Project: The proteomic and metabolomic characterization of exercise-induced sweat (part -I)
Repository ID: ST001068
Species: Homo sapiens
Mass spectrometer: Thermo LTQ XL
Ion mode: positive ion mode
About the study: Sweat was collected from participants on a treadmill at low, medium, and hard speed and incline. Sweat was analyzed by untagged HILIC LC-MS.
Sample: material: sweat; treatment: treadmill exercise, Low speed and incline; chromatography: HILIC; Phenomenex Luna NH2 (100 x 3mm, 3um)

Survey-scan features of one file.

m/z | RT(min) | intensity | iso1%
240.144 | 0.61 | 2.9e5 | -
405.284 | 0.62 | 1.8e5 | -
427.266 | 0.62 | 4.2e5 | -
422.310 | 0.62 | 1.5e5 | -
367.209 | 0.64 | 1.4e5 | -
388.253 | 0.65 | 2.9e6 | 18
432.280 | 0.65 | 2.2e6 | 21
476.305 | 0.65 | 1.6e6 | 18
305.157 | 0.65 | 4.4e5 | -
467.302 | 0.65 | 2.2e5 | -
393.208 | 0.65 | 2.1e5 | -
195.122 | 0.65 | 6.2e6 | 7
239.149 | 0.65 | 3.0e6 | 10
256.175 | 0.65 | 2.6e6 | 11
217.104 | 0.65 | 2.5e6 | 9
300.201 | 0.65 | 2.5e6 | 13
212.149 | 0.65 | 2.4e6 | 9
344.227 | 0.65 | 2.4e6 | 17
520.332 | 0.65 | 8.4e5 | -
283.175 | 0.65 | 8.3e5 | -
233.078 | 0.65 | 3.6e5 | -
327.201 | 0.65 | 3.0e5 | -
277.104 | 0.65 | 2.8e5 | -
445.288 | 0.65 | 2.8e5 | -
349.183 | 0.65 | 2.0e5 | -
369.384 | 0.66 | 1.0e6 | 23
261.131 | 0.66 | 9.2e5 | -
316.321 | 0.66 | 5.2e5 | -
144.982 | 0.66 | 3.1e5 | -
258.278 | 0.66 | 2.5e5 | -
230.248 | 0.66 | 7.9e5 | -
288.289 | 0.66 | 6.1e5 | -
295.165 | 0.66 | 3.0e5 | -
130.159 | 0.66 | 1.6e6 | -
116.070 | 0.66 | 1.6e5 | -
284.207 | 0.67 | 4.6e5 | -
100.075 | 0.67 | 3.0e5 | -
185.128 | 0.67 | 2.5e5 | -
240.180 | 0.67 | 9.2e5 | -
107.966 | 0.67 | 2.5e5 | -
87.091 | 0.75 | 1.4e5 | -
161.032 | 0.76 | 3.4e5 | -
139.050 | 0.78 | 1.7e7 | 7
121.039 | 0.78 | 1.7e6 | 9
197.103 | 0.78 | 1.8e5 | -
144.982 | 0.79 | 1.3e5 | -
130.159 | 0.82 | 4.0e5 | -
369.383 | 0.83 | 1.3e5 | -
409.154 | 0.86 | 1.9e5 | -
79.989 | 0.87 | 1.6e6 | -
64.016 | 0.88 | 1.6e7 | 2
427.158 | 0.88 | 1.6e5 | -
102.066 | 0.89 | 3.8e5 | -
230.249 | 0.89 | 1.7e5 | -
81.988 | 0.89 | 1.6e5 | -
61.039 | 0.89 | 8.5e6 | -
121.072 | 0.89 | 5.6e5 | -
409.149 | 0.90 | 2.2e5 | -
83.021 | 0.90 | 1.8e5 | -
78.066 | 0.90 | 5.0e5 | -
105.042 | 0.90 | 2.6e6 | -
217.104 | 0.93 | 1.7e5 | -
186.865 | 0.96 | 1.4e5 | -
102.128 | 1.01 | 2.5e5 | -
116.070 | 1.02 | 1.4e5 | -
217.105 | 1.04 | 1.6e5 | -
74.060 | 1.05 | 1.6e5 | -
343.295 | 1.06 | 2.7e5 | -
235.119 | 1.08 | 1.5e6 | -
195.122 | 1.09 | 1.8e5 | -
139.050 | 1.11 | 1.9e7 | 7
87.091 | 1.12 | 1.3e5 | -
186.879 | 1.12 | 1.4e5 | -
136.048 | 1.13 | 1.8e5 | -
227.124 | 1.14 | 3.2e5 | -
114.066 | 1.14 | 1.5e6 | -
116.070 | 1.15 | 1.8e5 | -
118.086 | 1.17 | 2.6e5 | -
90.055 | 1.18 | 2.0e5 | -
186.867 | 1.20 | 1.5e5 | -
74.096 | 1.22 | 1.8e6 | -
186.864 | 1.23 | 1.3e5 | -
104.107 | 1.29 | 7.9e6 | 5
283.050 | 1.34 | 1.3e5 | -
285.046 | 1.35 | 2.1e5 | -
241.203 | 1.35 | 1.7e5 | -
150.112 | 1.38 | 1.9e5 | -
186.872 | 1.42 | 1.3e5 | -
72.081 | 1.43 | 2.6e5 | -
90.091 | 1.43 | 4.9e6 | 5
177.043 | 1.44 | 5.9e5 | -
179.040 | 1.44 | 4.9e5 | -
181.038 | 1.44 | 1.8e5 | -
287.044 | 1.44 | 1.4e5 | -
283.049 | 1.44 | 1.3e5 | -
186.877 | 1.50 | 1.7e5 | -
104.107 | 1.52 | 2.4e5 | -
88.075 | 1.53 | 2.6e5 | -
217.104 | 1.54 | 1.5e5 | -
74.060 | 1.57 | 1.6e5 | -
217.105 | 1.58 | 2.0e5 | -
186.868 | 1.61 | 1.6e5 | -
217.104 | 1.63 | 1.6e5 | -
90.055 | 1.71 | 1.3e5 | -
87.091 | 1.72 | 1.4e5 | -
74.096 | 1.73 | 1.5e6 | -
186.874 | 1.78 | 1.5e5 | -
116.071 | 1.81 | 1.4e5 | -
195.123 | 1.81 | 1.4e5 | -
186.858 | 1.82 | 1.3e5 | -
217.105 | 1.84 | 2.3e5 | -
90.055 | 1.87 | 1.3e5 | -
195.122 | 1.93 | 1.4e5 | -
116.070 | 1.93 | 1.3e5 | -
217.105 | 1.94 | 1.4e5 | -
186.876 | 1.95 | 1.6e5 | -
124.087 | 1.96 | 1.5e5 | -
74.060 | 1.98 | 1.4e5 | -
87.092 | 2.03 | 1.4e5 | -
87.091 | 2.08 | 1.4e5 | -
139.050 | 2.09 | 1.6e5 | -
231.170 | 2.12 | 3.4e5 | -
195.122 | 2.14 | 1.3e5 | -
90.091 | 2.15 | 1.4e5 | -
106.086 | 2.15 | 2.1e5 | -
186.877 | 2.16 | 1.6e5 | -
126.022 | 2.22 | 2.1e5 | -
139.050 | 2.28 | 1.3e5 | -
87.091 | 2.31 | 1.3e5 | -
186.869 | 2.33 | 1.3e5 | -
186.867 | 2.37 | 1.5e5 | -
139.050 | 2.39 | 1.3e5 | -
186.871 | 2.42 | 1.7e5 | -
217.104 | 2.46 | 1.3e5 | -
124.087 | 2.51 | 1.4e5 | -
186.871 | 2.54 | 1.4e5 | -
186.892 | 2.54 | 1.3e5 | -
182.160 | 2.56 | 1.9e5 | -
139.050 | 2.60 | 1.6e5 | -
115.086 | 2.64 | 1.7e6 | -
116.071 | 2.75 | 1.3e5 | -
186.882 | 2.75 | 1.3e5 | -
186.860 | 2.75 | 1.3e5 | -
409.149 | 2.80 | 1.6e5 | -
427.159 | 2.81 | 1.8e5 | -
120.081 | 2.83 | 1.4e5 | -
166.086 | 2.83 | 1.8e6 | -
175.110 | 2.83 | 7.1e5 | -
118.086 | 2.84 | 4.8e5 | -
61.039 | 2.84 | 1.6e5 | -
129.104 | 2.85 | 4.8e5 | -
138.116 | 2.85 | 5.6e5 | -
186.892 | 2.86 | 1.3e5 | -
176.113 | 2.86 | 9.2e6 | -
133.105 | 2.87 | 3.3e5 | -
409.152 | 2.89 | 1.5e5 | -
167.089 | 2.89 | 2.5e5 | -
139.119 | 2.91 | 1.3e7 | -
132.102 | 2.91 | 4.5e6 | -
86.096 | 2.91 | 4.8e5 | -
186.872 | 2.92 | 1.5e5 | -
427.160 | 2.94 | 2.2e5 | -
186.875 | 2.98 | 1.6e5 | -
92.110 | 2.98 | 1.2e6 | -
409.153 | 3.04 | 1.3e5 | -
116.070 | 3.04 | 1.3e5 | -
105.042 | 3.07 | 4.4e5 | -
62.060 | 3.07 | 2.6e5 | -
409.145 | 3.07 | 1.6e5 | -
427.160 | 3.08 | 1.3e5 | -
116.070 | 3.14 | 1.4e5 | -
100.112 | 3.17 | 2.7e5 | -
61.039 | 3.20 | 1.3e5 | -
186.870 | 3.24 | 1.3e5 | -
61.039 | 3.28 | 1.4e5 | -
186.874 | 3.31 | 1.5e5 | -
122.081 | 3.33 | 1.5e5 | -
156.072 | 3.36 | 5.4e6 | -
427.161 | 3.37 | 1.4e5 | -
150.058 | 3.37 | 2.6e5 | -
155.069 | 3.38 | 2.7e5 | -
158.068 | 3.39 | 3.2e5 | -
109.063 | 3.40 | 2.0e5 | -
116.070 | 3.41 | 1.4e5 | -
138.048 | 3.42 | 3.8e5 | -
186.881 | 3.44 | 1.4e5 | -
84.911 | 3.45 | 1.5e5 | -
86.096 | 3.47 | 1.6e5 | -
195.123 | 3.53 | 1.3e5 | -
204.123 | 3.55 | 1.8e5 | -
124.087 | 3.56 | 1.3e5 | -
409.147 | 3.57 | 1.3e5 | -
188.070 | 3.58 | 3.0e5 | -
86.096 | 3.60 | 1.3e5 | -
409.151 | 3.61 | 1.6e5 | -
205.097 | 3.62 | 1.6e6 | 13
72.081 | 3.63 | 3.4e5 | -
427.159 | 3.64 | 2.4e5 | -
123.096 | 3.65 | 1.9e5 | -
77.091 | 3.65 | 4.6e5 | -
